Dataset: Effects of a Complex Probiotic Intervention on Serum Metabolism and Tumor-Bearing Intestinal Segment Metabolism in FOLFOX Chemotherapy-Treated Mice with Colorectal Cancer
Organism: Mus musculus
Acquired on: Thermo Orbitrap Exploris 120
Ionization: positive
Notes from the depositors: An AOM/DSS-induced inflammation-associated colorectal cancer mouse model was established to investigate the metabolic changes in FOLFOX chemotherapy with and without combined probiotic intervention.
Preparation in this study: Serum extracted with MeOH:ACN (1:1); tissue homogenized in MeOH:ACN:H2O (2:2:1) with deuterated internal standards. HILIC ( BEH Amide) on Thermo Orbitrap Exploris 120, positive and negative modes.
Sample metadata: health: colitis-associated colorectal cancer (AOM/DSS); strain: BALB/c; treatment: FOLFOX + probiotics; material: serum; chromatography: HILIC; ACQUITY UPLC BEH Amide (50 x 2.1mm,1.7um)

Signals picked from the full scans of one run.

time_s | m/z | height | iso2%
123 | 629.543 | 2.1e5 | -
123 | 300.217 | 2.0e5 | -
123 | 84.286 | 1.8e5 | -
124 | 248.168 | 2.5e6 | -
124 | 760.583 | 2.2e6 | 15
124 | 492.249 | 2.2e6 | -
124 | 174.103 | 1.6e6 | -
124 | 744.355 | 1.4e6 | -
124 | 558.320 | 1.2e6 | -
124 | 516.249 | 1.2e6 | -
124 | 508.411 | 9.9e5 | -
124 | 538.386 | 7.0e5 | -
124 | 466.328 | 6.1e5 | -
124 | 784.583 | 5.5e5 | -
124 | 170.117 | 5.4e5 | -
124 | 760.329 | 5.0e5 | -
124 | 929.553 | 4.7e5 | -
124 | 226.159 | 3.8e5 | -
124 | 734.571 | 3.0e5 | -
124 | 812.613 | 3.0e5 | -
124 | 382.147 | 2.6e5 | -
124 | 514.229 | 1.9e5 | -
124 | 412.306 | 2.6e6 | -
124 | 479.230 | 9.0e5 | -
124 | 310.201 | 7.8e5 | -
124 | 231.141 | 7.6e5 | -
124 | 927.533 | 4.9e5 | -
124 | 274.274 | 4.6e5 | -
124 | 452.277 | 4.1e5 | -
124 | 926.522 | 3.8e5 | -
124 | 526.351 | 2.2e5 | -
124 | 570.458 | 2.0e5 | -
124 | 619.272 | 1.6e5 | -
124 | 327.142 | 1.5e5 | -
124 | 199.181 | 1.4e5 | -
125 | 288.217 | 2.8e6 | -
125 | 358.259 | 1.3e6 | -
125 | 86.096 | 8.5e5 | -
125 | 275.142 | 8.3e5 | -
125 | 920.586 | 5.4e5 | -
125 | 658.287 | 5.2e5 | -
125 | 566.323 | 3.4e5 | -
125 | 315.134 | 2.8e5 | -
125 | 203.081 | 2.6e5 | -
125 | 452.312 | 2.5e5 | -
125 | 128.071 | 2.1e5 | -
125 | 370.368 | 2.0e5 | -
125 | 85.076 | 1.8e5 | -
125 | 219.076 | 1.7e5 | -
125 | 526.431 | 1.7e5 | -
125 | 92.037 | 1.7e5 | -
125 | 672.910 | 1.3e5 | -
125 | 454.328 | 2.3e6 | -
125 | 240.102 | 2.1e6 | -
125 | 440.313 | 1.6e6 | -
125 | 622.291 | 4.4e5 | -
125 | 606.320 | 4.0e5 | -
125 | 694.422 | 3.1e5 | -
125 | 462.335 | 2.8e5 | -
125 | 101.071 | 2.6e5 | -
125 | 385.342 | 2.3e5 | -
125 | 909.546 | 2.0e5 | -
125 | 228.196 | 1.9e5 | -
125 | 901.517 | 1.8e5 | -
125 | 554.419 | 1.7e5 | -
125 | 166.086 | 1.5e5 | -
125 | 162.066 | 1.5e5 | -
125 | 313.052 | 1.5e5 | -
125 | 216.123 | 1.5e5 | -
125 | 179.082 | 1.3e5 | -
125 | 137.107 | 1.2e5 | -
125 | 376.142 | 1.2e5 | -
125 | 302.088 | 1.1e5 | -
125 | 452.394 | 8.2e4 | -
126 | 388.306 | 3.0e6 | -
126 | 100.039 | 9.6e5 | -
126 | 583.255 | 7.8e5 | -
126 | 118.032 | 6.3e5 | -
126 | 538.351 | 5.1e5 | -
126 | 178.053 | 4.9e5 | -
126 | 279.159 | 4.3e5 | -
126 | 211.039 | 4.1e5 | -
126 | 97.076 | 3.5e5 | -
126 | 552.403 | 3.2e5 | -
126 | 716.436 | 2.8e5 | -
126 | 130.159 | 2.2e5 | -
126 | 248.132 | 1.8e5 | -
126 | 195.061 | 1.7e5 | -
126 | 392.021 | 1.6e5 | -
126 | 132.077 | 1.4e5 | -
126 | 279.093 | 1.2e5 | -
126 | 329.026 | 1.1e5 | -
126 | 146.081 | 1.1e5 | -
126 | 139.123 | 9.3e4 | -
126 | 159.028 | 9.3e4 | -
126 | 189.114 | 9.3e4 | -
126 | 188.082 | 9.1e4 | -
126 | 117.066 | 8.9e4 | -
126 | 118.068 | 8.0e4 | -
127 | 114.066 | 6.6e5 | -
127 | 534.319 | 6.2e5 | -
127 | 149.023 | 3.7e5 | -
127 | 116.071 | 2.5e5 | -
127 | 598.290 | 2.5e5 | -
127 | 72.081 | 2.0e5 | -
127 | 102.055 | 1.9e5 | -
127 | 218.092 | 1.6e5 | -
127 | 145.076 | 1.0e5 | -
127 | 335.100 | 1.0e5 | -
127 | 186.066 | 8.7e4 | -
127 | 168.066 | 5.7e4 | -
128 | 384.274 | 2.8e6 | -
128 | 439.364 | 5.8e5 | -
128 | 84.044 | 3.7e5 | -
128 | 279.134 | 2.3e5 | -
128 | 140.118 | 2.3e5 | -
128 | 319.126 | 1.2e5 | -
128 | 121.065 | 1.0e5 | -
128 | 101.107 | 8.5e4 | -
128 | 174.128 | 8.2e4 | -
128 | 72.044 | 7.7e4 | -
128 | 356.243 | 7.5e4 | -
128 | 133.079 | 6.4e4 | -
128 | 244.064 | 5.9e4 | -
128 | 352.321 | 5.4e4 | -
128 | 524.278 | 9.8e5 | -
128 | 562.349 | 6.2e5 | 14
128 | 122.071 | 6.1e5 | -
128 | 258.108 | 5.5e5 | -
128 | 286.201 | 5.5e5 | -
128 | 512.371 | 5.1e5 | -
128 | 126.066 | 3.7e5 | -
128 | 177.066 | 3.0e5 | -
128 | 542.288 | 2.7e5 | -
128 | 135.092 | 2.5e5 | -
128 | 158.129 | 1.9e5 | -
128 | 276.090 | 1.8e5 | -
128 | 115.050 | 1.6e5 | -
128 | 526.190 | 1.6e5 | -
128 | 273.181 | 1.5e5 | -
128 | 296.064 | 1.4e5 | -
128 | 180.066 | 1.1e5 | -
128 | 275.277 | 8.3e4 | -
128 | 219.175 | 8.1e4 | -
128 | 206.118 | 7.3e4 | -
128 | 175.050 | 6.2e4 | -
128 | 227.175 | 5.4e4 | -
128 | 168.026 | 4.3e4 | -
129 | 108.056 | 2.2e6 | -
129 | 437.349 | 3.2e5 | -
129 | 510.320 | 2.1e5 | -
129 | 230.248 | 1.3e5 | -
129 | 140.082 | 1.3e5 | -
129 | 88.051 | 6.5e4 | -
129 | 195.123 | 6.4e4 | -
129 | 554.381 | 6.4e4 | -
129 | 468.389 | 5.0e4 | -
129 | 193.134 | 4.1e4 | -
130 | 413.349 | 7.5e5 | -
130 | 500.277 | 5.4e5 | -
130 | 172.083 | 4.6e5 | -
130 | 738.449 | 2.3e5 | -
130 | 382.259 | 1.5e5 | -
130 | 137.071 | 6.7e4 | -
130 | 601.334 | 6.5e4 | -
130 | 170.097 | 6.2e4 | -
130 | 145.097 | 5.1e4 | -
130 | 206.093 | 4.6e4 | -
130 | 834.601 | 1.7e6 | 18
130 | 810.601 | 1.6e6 | -
130 | 198.062 | 8.8e5 | -
130 | 273.048 | 4.5e5 | -
130 | 832.585 | 3.0e5 | -
130 | 274.201 | 2.2e5 | -
130 | 257.074 | 2.1e5 | -
130 | 760.463 | 1.9e5 | -
130 | 844.526 | 1.7e5 | -
130 | 161.038 | 1.0e5 | -
130 | 95.060 | 6.2e4 | -
130 | 214.180 | 4.2e4 | -
130 | 103.050 | 4.1e4 | -
131 | 360.275 | 1.5e6 | -
131 | 284.186 | 6.7e4 | -
132 | 358.259 | 1.3e6 | -
132 | 609.364 | 6.1e5 | -
132 | 426.322 | 3.3e5 | -
132 | 149.019 | 2.9e5 | -
132 | 184.028 | 2.3e5 | -
132 | 202.039 | 2.1e5 | -
132 | 164.993 | 2.0e5 | -
132 | 203.023 | 2.0e5 | -
132 | 306.172 | 2.0e5 | -
132 | 225.055 | 1.8e5 | -
132 | 209.077 | 1.6e5 | -
132 | 99.092 | 1.4e5 | -
132 | 355.263 | 7.6e4 | -
132 | 281.090 | 6.0e4 | -
132 | 534.319 | 1.1e6 | -
132 | 538.351 | 5.8e5 | -
132 | 550.291 | 8.6e4 | -
